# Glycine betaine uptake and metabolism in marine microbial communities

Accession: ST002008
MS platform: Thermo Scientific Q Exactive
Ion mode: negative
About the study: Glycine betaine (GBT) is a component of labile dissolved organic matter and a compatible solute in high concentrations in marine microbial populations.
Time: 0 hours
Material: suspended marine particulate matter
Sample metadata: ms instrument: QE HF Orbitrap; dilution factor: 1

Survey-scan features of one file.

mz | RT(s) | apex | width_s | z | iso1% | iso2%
60.9474 | 87 | 4.4e5 | 46 | - | - | -
61.0358 | 87 | 3.7e5 | 130 | - | - | -
60.9565 | 87 | 3.7e5 | 26 | - | - | -
61.0088 | 87 | 2.0e5 | 10 | - | - | -
110.0348 | 90 | 4.3e5 | 8 | - | - | -
123.0665 | 90 | 2.3e5 | 6 | - | - | -
227.2014 | 90 | 1.9e5 | 47 | - | - | -
125.0345 | 90 | 1.5e5 | 13 | - | - | -
164.0344 | 91 | 1.9e5 | 111 | - | - | -
110.0430 | 91 | 1.1e5 | 7 | - | - | -
68.0130 | 92 | 7.5e5 | 6 | - | - | -
99.0188 | 92 | 5.8e5 | 4 | - | - | -
65.9972 | 92 | 5.5e5 | 5 | - | - | -
69.0082 | 92 | 5.5e5 | 3 | - | - | -
96.9589 | 92 | 5.4e5 | 3 | - | - | -
93.0082 | 92 | 5.3e5 | 5 | - | - | -
108.0191 | 92 | 4.3e5 | 5 | - | - | -
124.0505 | 92 | 4.2e5 | 8 | - | - | -
122.0348 | 92 | 4.0e5 | 7 | - | - | -
97.0396 | 92 | 3.1e5 | 7 | - | - | -
74.0234 | 92 | 2.5e5 | 21 | - | - | -
95.9789 | 92 | 1.6e5 | 19 | - | - | -
111.0188 | 92 | 1.6e5 | 22 | - | - | -
113.0344 | 92 | 1.4e5 | 15 | - | - | -
171.0668 | 93 | 7.2e5 | 7 | - | - | -
121.0508 | 93 | 7.2e5 | 8 | - | - | -
157.0511 | 93 | 6.8e5 | 7 | - | - | -
186.0778 | 93 | 6.2e5 | 6 | - | - | -
147.0667 | 93 | 5.7e5 | 8 | - | - | -
159.0668 | 93 | 4.9e5 | 7 | - | - | -
189.0776 | 93 | 3.3e5 | 7 | - | - | -
200.0936 | 93 | 2.8e5 | 6 | - | - | -
96.0556 | 93 | 2.6e5 | 5 | - | - | -
227.9471 | 93 | 2.3e5 | 18 | - | - | -
216.0886 | 93 | 2.1e5 | 4 | - | - | -
560.8758 | 93 | 2.0e5 | 6 | - | - | -
89.0133 | 93 | 1.9e5 | 5 | - | - | -
135.0553 | 93 | 1.6e5 | 4 | - | - | -
158.0713 | 93 | 1.6e5 | 4 | - | - | -
173.0461 | 93 | 1.2e5 | 5 | - | - | -
60.8694 | 95 | 6.3e5 | 4 | - | - | -
60.9781 | 95 | 2.4e5 | 7 | - | - | -
117.0909 | 95 | 1.3e5 | 11 | - | - | -
61.0091 | 97 | 1.9e5 | 8 | - | - | -
61.0164 | 98 | 9.0e5 | 4 | - | - | -
60.8694 | 98 | 6.8e5 | 4 | - | - | -
130.0399 | 99 | 9.1e5 | 4 | - | - | -
171.0667 | 99 | 8.9e5 | 4 | - | - | -
148.0506 | 99 | 8.2e5 | 5 | - | - | -
131.0352 | 99 | 8.2e5 | 7 | - | - | -
133.0509 | 99 | 8.1e5 | 6 | - | - | -
118.0399 | 99 | 7.3e5 | 4 | - | - | -
105.0446 | 99 | 7.2e5 | 4 | - | - | -
157.0511 | 99 | 7.1e5 | 4 | - | - | -
159.0668 | 99 | 7.0e5 | 4 | - | - | -
90.0085 | 99 | 5.5e5 | 8 | - | - | -
175.0618 | 99 | 4.0e5 | 16 | - | - | -
144.0557 | 99 | 3.8e5 | 7 | - | - | -
146.0714 | 99 | 3.7e5 | 10 | - | - | -
210.0780 | 99 | 2.9e5 | 3 | - | - | -
156.0559 | 99 | 2.6e5 | 9 | - | - | -
174.0778 | 99 | 2.4e5 | 12 | - | - | -
225.0892 | 99 | 2.3e5 | 7 | - | - | -
213.0889 | 99 | 2.1e5 | 13 | - | - | -
96.9588 | 99 | 1.6e5 | 14 | - | - | -
163.0616 | 100 | 8.8e5 | 5 | - | - | -
123.0552 | 100 | 7.5e5 | 7 | - | - | -
134.0349 | 100 | 6.8e5 | 5 | - | - | -
110.0348 | 100 | 5.9e5 | 5 | - | - | -
177.0774 | 100 | 4.7e5 | 5 | - | - | -
124.0506 | 100 | 4.4e5 | 4 | - | - | -
149.0459 | 100 | 3.9e5 | 5 | - | - | -
97.0395 | 100 | 3.6e5 | 7 | - | - | -
161.0824 | 100 | 3.0e5 | 13 | - | - | -
133.0396 | 100 | 1.9e5 | 12 | - | - | -
137.0346 | 100 | 1.3e5 | 7 | - | - | -
317.1395 | 102 | 3.3e5 | 8 | - | - | -
560.8760 | 102 | 1.4e5 | 13 | - | - | -
117.0183 | 103 | 1.8e5 | 12 | - | - | -
60.8695 | 104 | 5.7e5 | 8 | - | - | -
61.0050 | 104 | 3.4e5 | 11 | - | - | -
144.9638 | 104 | 1.9e5 | 6 | - | - | -
118.9257 | 104 | 9.8e4 | 7 | - | - | -
227.9418 | 105 | 2.0e5 | 29 | - | - | -
61.0367 | 105 | 1.5e5 | 9 | - | - | -
87.0188 | 105 | 1.0e5 | 6 | - | - | -
137.9395 | 106 | 2.0e5 | 86 | - | - | -
61.0270 | 107 | 3.4e5 | 22 | - | - | -
239.1289 | 107 | 1.5e5 | 5 | - | - | -
102.0548 | 107 | 1.4e5 | 10 | - | - | -
108.0191 | 108 | 3.3e5 | 8 | - | - | -
273.1861 | 108 | 2.4e5 | 6 | - | - | -
241.1445 | 108 | 1.8e5 | 6 | - | - | -
277.1445 | 108 | 1.4e5 | 8 | - | - | -
144.0557 | 109 | 3.9e5 | 8 | - | - | -
107.0368 | 109 | 2.2e5 | 5 | - | - | -
247.1702 | 110 | 8.7e5 | 6 | 1 | 18 | -
60.8694 | 110 | 5.0e5 | 4 | - | - | -
309.1711 | 110 | 1.7e5 | 8 | - | - | -
323.2230 | 110 | 1.3e5 | 11 | - | - | -
150.0663 | 111 | 8.6e5 | 8 | - | - | -
111.0552 | 111 | 8.4e5 | 10 | - | - | -
157.0510 | 111 | 7.8e5 | 9 | - | - | -
147.0666 | 111 | 7.7e5 | 8 | - | - | -
134.0349 | 111 | 7.6e5 | 8 | - | - | -
118.0399 | 111 | 7.5e5 | 8 | - | - | -
163.0616 | 111 | 7.3e5 | 8 | - | - | -
110.0348 | 111 | 7.0e5 | 8 | - | - | -
122.0348 | 111 | 6.1e5 | 9 | - | - | -
162.0663 | 111 | 5.1e5 | 8 | - | - | -
65.9971 | 111 | 4.8e5 | 14 | - | - | -
146.0714 | 111 | 4.7e5 | 6 | - | - | -
172.0620 | 111 | 4.5e5 | 11 | - | - | -
198.0780 | 111 | 4.3e5 | 14 | - | - | -
108.0555 | 111 | 4.1e5 | 10 | - | - | -
134.0713 | 111 | 3.9e5 | 9 | - | - | -
175.0617 | 111 | 3.9e5 | 8 | - | - | -
161.0824 | 111 | 3.4e5 | 8 | - | - | -
135.0665 | 111 | 3.4e5 | 8 | - | - | -
162.0776 | 111 | 3.2e5 | 11 | - | - | -
213.0885 | 111 | 3.1e5 | 9 | - | - | -
125.0345 | 111 | 2.8e5 | 8 | - | - | -
187.0618 | 111 | 2.7e5 | 8 | - | - | -
165.0773 | 111 | 2.4e5 | 9 | - | - | -
135.0553 | 111 | 2.3e5 | 9 | - | - | -
200.0937 | 111 | 2.2e5 | 8 | - | - | -
229.1442 | 111 | 2.2e5 | 11 | - | - | -
151.0616 | 111 | 1.9e5 | 8 | - | - | -
173.0460 | 111 | 1.8e5 | 8 | - | - | -
164.0821 | 111 | 1.6e5 | 6 | - | - | -
146.0350 | 111 | 1.6e5 | 8 | - | - | -
239.1057 | 111 | 1.5e5 | 11 | - | - | -
152.0455 | 111 | 1.4e5 | 7 | - | - | -
188.0930 | 111 | 1.4e5 | 19 | - | - | -
105.0446 | 112 | 9.0e5 | 8 | - | - | -
159.0667 | 112 | 7.7e5 | 10 | - | - | -
148.0505 | 112 | 7.7e5 | 8 | - | - | -
186.0779 | 112 | 7.0e5 | 8 | - | - | -
189.0774 | 112 | 4.4e5 | 7 | - | - | -
177.0774 | 112 | 4.4e5 | 8 | - | - | -
210.0781 | 112 | 4.0e5 | 8 | - | - | -
173.0823 | 112 | 3.9e5 | 11 | - | - | -
225.0891 | 112 | 3.5e5 | 6 | - | - | -
184.0621 | 112 | 3.2e5 | 8 | - | - | -
183.0668 | 112 | 3.1e5 | 6 | - | - | -
185.0824 | 112 | 3.1e5 | 8 | - | - | -
289.1810 | 112 | 3.1e5 | 6 | - | - | -
119.0239 | 112 | 3.0e5 | 8 | - | - | -
149.0459 | 112 | 2.9e5 | 9 | - | - | -
174.0777 | 112 | 2.8e5 | 8 | - | - | -
190.0728 | 112 | 2.6e5 | 9 | - | - | -
89.0133 | 112 | 2.6e5 | 7 | - | - | -
158.0463 | 112 | 2.5e5 | 8 | - | - | -
191.0931 | 112 | 2.4e5 | 9 | - | - | -
116.0243 | 112 | 2.4e5 | 8 | - | - | -
137.0346 | 112 | 2.4e5 | 8 | - | - | -
156.0557 | 112 | 2.3e5 | 6 | - | - | -
199.0731 | 112 | 2.3e5 | 7 | - | - | -
161.0459 | 112 | 2.2e5 | 8 | - | - | -
160.0507 | 112 | 2.2e5 | 9 | - | - | -
133.0396 | 112 | 2.0e5 | 8 | - | - | -
201.0775 | 112 | 1.9e5 | 12 | - | - | -
123.0664 | 112 | 1.8e5 | 11 | - | - | -
158.0715 | 112 | 1.7e5 | 5 | - | - | -
245.9358 | 112 | 1.5e5 | 8 | - | - | -
203.0932 | 112 | 1.3e5 | 8 | - | - | -
293.1759 | 113 | 8.0e5 | 9 | 1 | 19 | -
61.0024 | 113 | 4.7e5 | 7 | - | - | -
202.0730 | 113 | 3.0e5 | 12 | - | - | -
201.1490 | 113 | 3.0e5 | 7 | - | - | -
227.2013 | 113 | 1.5e5 | 17 | - | - | -
216.0887 | 113 | 1.5e5 | 9 | - | - | -
82.0286 | 114 | 8.2e5 | 12 | - | - | -
123.0552 | 114 | 8.2e5 | 9 | - | - | -
124.0505 | 114 | 6.4e5 | 9 | - | - | -
138.0662 | 114 | 6.1e5 | 11 | - | - | -
95.0239 | 114 | 5.4e5 | 11 | - | - | -
215.1648 | 114 | 5.3e5 | 9 | - | - | -
96.0555 | 114 | 4.5e5 | 8 | - | - | -
74.0235 | 114 | 4.2e5 | 13 | - | - | -
97.0395 | 114 | 3.8e5 | 10 | - | - | -
114.0184 | 114 | 3.4e5 | 11 | - | - | -
333.2072 | 114 | 3.2e5 | 8 | - | - | -
67.0289 | 114 | 2.9e5 | 9 | - | - | -
160.0620 | 114 | 2.6e5 | 9 | - | - | -
111.0188 | 114 | 2.6e5 | 9 | - | - | -
113.0345 | 114 | 2.0e5 | 8 | - | - | -
291.1967 | 114 | 1.9e5 | 5 | - | - | -
120.0192 | 114 | 1.9e5 | 8 | - | - | -
60.9734 | 114 | 1.7e5 | 8 | - | - | -
123.0189 | 114 | 1.3e5 | 8 | - | - | -
167.0568 | 114 | 1.2e5 | 8 | - | - | -
117.0189 | 114 | 1.2e5 | 8 | - | - | -
128.0342 | 114 | 1.2e5 | 13 | - | - | -
61.0173 | 115 | 4.2e5 | 11 | - | - | -
72.9918 | 115 | 1.7e5 | 15 | - | - | -
187.1333 | 116 | 6.5e5 | 8 | - | - | -
401.0877 | 116 | 2.9e5 | 7 | - | - | -
185.1540 | 117 | 6.4e5 | 10 | - | - | -
305.1757 | 117 | 2.6e5 | 8 | - | - | -
337.2387 | 117 | 2.4e5 | 7 | - | - | -
60.9797 | 117 | 2.1e5 | 4 | - | - | -
307.1916 | 118 | 2.0e5 | 10 | - | - | -
253.1443 | 118 | 4.9e5 | 8 | - | - | -
172.1416 | 118 | 4.2e5 | 13 | - | - | -
169.0861 | 118 | 3.0e5 | 7 | - | - | -
209.1542 | 118 | 2.1e5 | 7 | - | - | -
80.0105 | 119 | 1.5e5 | 56 | - | - | -
131.0352 | 120 | 8.7e5 | 5 | - | - | -
133.0509 | 120 | 8.4e5 | 6 | - | - | -
130.0400 | 120 | 8.1e5 | 4 | - | - | -
157.0509 | 120 | 7.4e5 | 6 | - | - | -
210.0590 | 120 | 4.1e5 | 14 | - | - | -
121.0396 | 120 | 3.1e5 | 19 | - | - | -
205.1592 | 120 | 2.8e5 | 12 | - | - | -
241.1806 | 120 | 2.0e5 | 12 | - | - | -
311.1689 | 120 | 1.6e5 | 55 | - | - | -
211.1333 | 120 | 1.0e5 | 7 | - | - | -
141.0002 | 121 | 5.5e5 | 9 | - | - | -
148.1121 | 121 | 2.7e5 | 7 | - | - | -
165.0185 | 122 | 3.1e5 | 29 | - | - | -
283.6377 | 122 | 2.8e5 | 11 | - | - | -
211.2823 | 122 | 2.5e5 | 8 | - | - | -
212.8714 | 122 | 2.2e5 | 5 | - | - | -
283.6286 | 122 | 1.9e5 | 11 | - | - | -
92.0493 | 122 | 1.4e5 | 15 | - | - | -
60.9666 | 123 | 8.3e5 | 17 | - | - | -
231.9740 | 123 | 7.6e5 | 9 | - | - | -
177.0913 | 123 | 2.2e5 | 11 | - | - | -
221.0817 | 123 | 1.8e5 | 5 | - | - | -
309.2068 | 123 | 1.8e5 | 7 | - | - | -
213.1490 | 123 | 1.6e5 | 15 | - | - | -
235.9843 | 124 | 2.6e5 | 5 | - | - | -
159.1017 | 125 | 8.5e5 | 8 | - | - | -
134.8936 | 125 | 2.4e5 | 25 | - | - | -
61.0044 | 126 | 2.7e5 | 25 | - | - | -
96.9588 | 126 | 1.7e5 | 29 | - | - | -
188.0957 | 127 | 4.5e5 | 9 | - | - | -
285.2072 | 127 | 1.2e5 | 8 | - | - | -
99.9246 | 128 | 1.3e5 | 8 | - | - | -
137.0345 | 128 | 1.2e5 | 10 | - | - | -
60.8695 | 129 | 8.4e5 | 10 | - | - | -
112.9844 | 129 | 7.3e5 | 8 | - | - | -
227.9359 | 129 | 2.5e5 | 37 | - | - | -
312.1276 | 129 | 2.5e5 | 7 | - | - | -
111.0552 | 130 | 5.5e5 | 11 | - | - | -
65.9972 | 130 | 3.7e5 | 7 | - | - | -
134.0713 | 130 | 3.3e5 | 7 | - | - | -
92.0242 | 131 | 8.9e5 | 9 | - | - | -
281.2488 | 131 | 1.2e5 | 5 | - | - | -
186.0779 | 132 | 9.0e5 | 8 | - | - | -
136.0505 | 132 | 8.9e5 | 8 | - | - | -
134.0349 | 132 | 7.7e5 | 6 | - | - | -
159.0667 | 132 | 7.7e5 | 7 | - | - | -
147.0666 | 132 | 7.4e5 | 8 | - | - | -
148.0506 | 132 | 6.9e5 | 8 | - | - | -
150.0663 | 132 | 6.9e5 | 10 | - | - | -
123.0552 | 132 | 6.7e5 | 6 | - | - | -
144.0557 | 132 | 5.3e5 | 5 | - | - | -
198.0780 | 132 | 5.2e5 | 5 | - | - | -
175.0618 | 132 | 5.0e5 | 8 | - | - | -
173.0824 | 132 | 5.0e5 | 7 | - | - | -
177.0774 | 132 | 5.0e5 | 14 | - | - | -
162.0664 | 132 | 4.8e5 | 7 | - | - | -
124.0505 | 132 | 4.3e5 | 9 | - | - | -
135.0666 | 132 | 4.0e5 | 9 | - | - | -
189.0774 | 132 | 3.5e5 | 8 | - | - | -
162.0775 | 132 | 3.3e5 | 7 | - | - | -
161.0823 | 132 | 3.2e5 | 8 | - | - | -
119.0604 | 132 | 2.9e5 | 8 | - | - | -
149.0458 | 132 | 2.8e5 | 6 | - | - | -
185.0824 | 132 | 2.6e5 | 6 | - | - | -
216.0886 | 132 | 2.1e5 | 6 | - | - | -
108.0555 | 132 | 2.0e5 | 7 | - | - | -
142.0400 | 132 | 1.7e5 | 9 | - | - | -
223.1336 | 133 | 1.7e5 | 5 | - | - | -
63.9994 | 133 | 1.7e5 | 17 | - | - | -
122.9664 | 133 | 1.6e5 | 5 | - | - | -
336.3271 | 133 | 1.2e5 | 9 | - | - | -
199.0973 | 134 | 1.1e5 | 8 | - | - | -
185.1176 | 135 | 3.4e5 | 11 | - | - | -
168.1022 | 135 | 2.5e5 | 5 | - | - | -
199.0064 | 136 | 3.6e5 | 8 | - | - | -
112.9361 | 136 | 3.5e5 | 5 | - | - | -
183.1021 | 136 | 1.5e5 | 16 | - | - | -
167.9587 | 136 | 1.5e5 | 9 | - | - | -
145.0860 | 136 | 8.9e5 | 6 | - | - | -
170.0273 | 136 | 6.8e5 | 9 | - | - | -
201.0221 | 136 | 5.6e5 | 6 | - | - | -
60.9787 | 136 | 2.3e5 | 12 | - | - | -
60.9734 | 136 | 1.4e5 | 16 | - | - | -
137.0233 | 137 | 2.2e5 | 12 | - | - | -
196.1701 | 137 | 1.9e5 | 11 | - | - | -
239.1398 | 137 | 1.7e5 | 31 | - | - | -
61.0100 | 137 | 1.6e5 | 9 | - | - | -
329.2335 | 138 | 2.3e5 | 18 | - | - | -
180.0327 | 138 | 1.7e5 | 7 | - | - | -
175.0968 | 139 | 5.0e5 | 11 | - | - | -
201.1491 | 139 | 3.8e5 | 6 | - | - | -
129.0546 | 139 | 2.9e5 | 15 | - | - | -
171.0112 | 139 | 2.4e5 | 9 | - | - | -
130.0944 | 139 | 1.9e5 | 4 | - | - | -
179.0341 | 139 | 1.6e5 | 7 | - | - | -
239.1062 | 139 | 1.3e5 | 10 | - | - | -
61.9983 | 140 | 2.4e5 | 6 | - | - | -
193.0500 | 142 | 2.8e5 | 10 | - | - | -
413.2393 | 142 | 1.4e5 | 6 | - | - | -
242.1760 | 143 | 3.9e5 | 6 | - | - | -
245.1392 | 143 | 3.6e5 | 6 | - | - | -
112.9980 | 143 | 1.8e5 | 37 | - | - | -
227.2013 | 143 | 1.2e5 | 27 | - | - | -
128.0090 | 143 | 9.6e4 | 6 | - | - | -
383.0960 | 144 | 1.4e5 | 4 | - | - | -
163.0755 | 144 | 1.2e5 | 8 | - | - | -
60.9828 | 145 | 8.0e5 | 8 | - | - | -
149.0598 | 145 | 3.8e5 | 7 | - | - | -
369.2129 | 145 | 2.2e5 | 4 | - | - | -
227.1285 | 145 | 1.1e5 | 5 | - | - | -
90.9701 | 145 | 1.1e5 | 8 | - | - | -
171.1018 | 146 | 8.1e5 | 20 | - | - | -
134.0059 | 146 | 5.3e5 | 7 | - | - | -
60.9567 | 146 | 3.5e5 | 18 | - | - | -
154.0864 | 146 | 3.1e5 | 12 | - | - | -
138.0186 | 147 | 2.1e5 | 29 | - | - | -
102.0548 | 147 | 1.2e5 | 14 | - | - | -
325.1861 | 147 | 2.9e5 | 5 | - | - | -
227.9312 | 147 | 2.1e5 | 19 | - | - | -
88.0028 | 147 | 1.2e5 | 19 | - | - | -
199.0970 | 148 | 4.5e5 | 7 | - | - | -
149.0760 | 148 | 1.1e5 | 4 | - | - | -
72.9919 | 148 | 1.1e5 | 8 | - | - | -
133.0508 | 149 | 7.9e5 | 5 | - | - | -
134.0349 | 149 | 7.6e5 | 4 | - | - | -
123.0552 | 149 | 7.5e5 | 5 | - | - | -
66.0085 | 149 | 7.3e5 | 6 | - | - | -
81.0445 | 149 | 7.2e5 | 4 | - | - | -
148.0506 | 149 | 7.2e5 | 5 | - | - | -
157.0510 | 149 | 7.1e5 | 5 | - | - | -
163.0616 | 149 | 7.0e5 | 5 | - | - | -
147.0666 | 149 | 6.9e5 | 7 | - | - | -
82.0286 | 149 | 6.9e5 | 4 | - | - | -
124.0505 | 149 | 6.5e5 | 4 | - | - | -
111.0552 | 149 | 6.4e5 | 4 | - | - | -
110.0347 | 149 | 6.1e5 | 5 | - | - | -
95.0239 | 149 | 6.0e5 | 4 | - | - | -
150.0663 | 149 | 5.9e5 | 5 | - | - | -
122.0348 | 149 | 5.6e5 | 5 | - | - | -
138.0662 | 149 | 5.5e5 | 5 | - | - | -
173.0823 | 149 | 4.7e5 | 7 | - | - | -
134.0713 | 149 | 4.5e5 | 3 | - | - | -
162.0664 | 149 | 4.4e5 | 5 | - | - | -
97.0395 | 149 | 4.3e5 | 7 | - | - | -
175.0617 | 149 | 4.0e5 | 8 | - | - | -
96.0555 | 149 | 3.9e5 | 9 | - | - | -
172.0621 | 149 | 3.2e5 | 8 | - | - | -
162.0776 | 149 | 2.7e5 | 5 | - | - | -
117.0184 | 149 | 2.0e5 | 14 | - | - | -
560.8754 | 149 | 1.7e5 | 11 | - | - | -
96.0079 | 149 | 1.5e5 | 5 | - | - | -
169.0862 | 149 | 9.3e4 | 6 | - | - | -
121.0508 | 150 | 8.9e5 | 5 | - | - | -
105.0446 | 150 | 8.4e5 | 5 | - | - | -
130.0399 | 150 | 8.3e5 | 5 | - | - | -
131.0352 | 150 | 8.2e5 | 5 | - | - | -
118.0399 | 150 | 8.0e5 | 4 | - | - | -
159.0666 | 150 | 7.8e5 | 5 | - | - | -
171.0667 | 150 | 6.8e5 | 5 | - | - | -
186.0778 | 150 | 6.0e5 | 7 | - | - | -
187.1332 | 150 | 4.5e5 | 8 | - | - | -
183.1019 | 150 | 2.4e5 | 9 | - | - | -
188.0928 | 150 | 1.2e5 | 5 | - | - | -
61.0037 | 151 | 3.3e5 | 19 | - | - | -
169.0078 | 151 | 3.1e5 | 6 | - | - | -
60.9789 | 151 | 2.6e5 | 20 | - | - | -
281.1605 | 151 | 2.1e5 | 6 | - | - | -
215.0737 | 152 | 2.9e5 | 21 | - | - | -
343.2125 | 152 | 1.3e5 | 5 | - | - | -
150.0009 | 153 | 5.9e5 | 13 | - | - | -
61.0046 | 154 | 2.1e5 | 14 | - | - | -
92.0493 | 154 | 1.6e5 | 47 | - | - | -
102.0548 | 154 | 1.3e5 | 8 | - | - | -
239.1126 | 154 | 8.5e4 | 5 | - | - | -
135.0440 | 155 | 3.4e5 | 7 | - | - | -
237.1341 | 155 | 1.8e5 | 7 | - | - | -
162.9592 | 155 | 1.4e5 | 10 | - | - | -
61.0174 | 156 | 5.8e5 | 7 | - | - | -
165.0400 | 156 | 2.5e5 | 9 | - | - | -
141.0004 | 156 | 1.4e5 | 39 | - | - | -
173.0458 | 157 | 1.7e5 | 6 | - | - | -
146.0350 | 157 | 1.6e5 | 18 | - | - | -
115.0389 | 157 | 1.5e5 | 18 | - | - | -
90.9702 | 157 | 1.0e5 | 6 | - | - | -
60.8695 | 157 | 6.0e5 | 15 | - | - | -
142.0989 | 157 | 2.7e5 | 5 | - | - | -
154.9977 | 157 | 1.1e5 | 6 | - | - | -
149.0000 | 158 | 1.4e5 | 5 | - | - | -
281.2487 | 158 | 1.1e5 | 7 | - | - | -
150.0663 | 159 | 6.3e5 | 8 | - | - | -
163.0615 | 159 | 6.2e5 | 6 | - | - | -
82.0286 | 159 | 5.6e5 | 5 | - | - | -
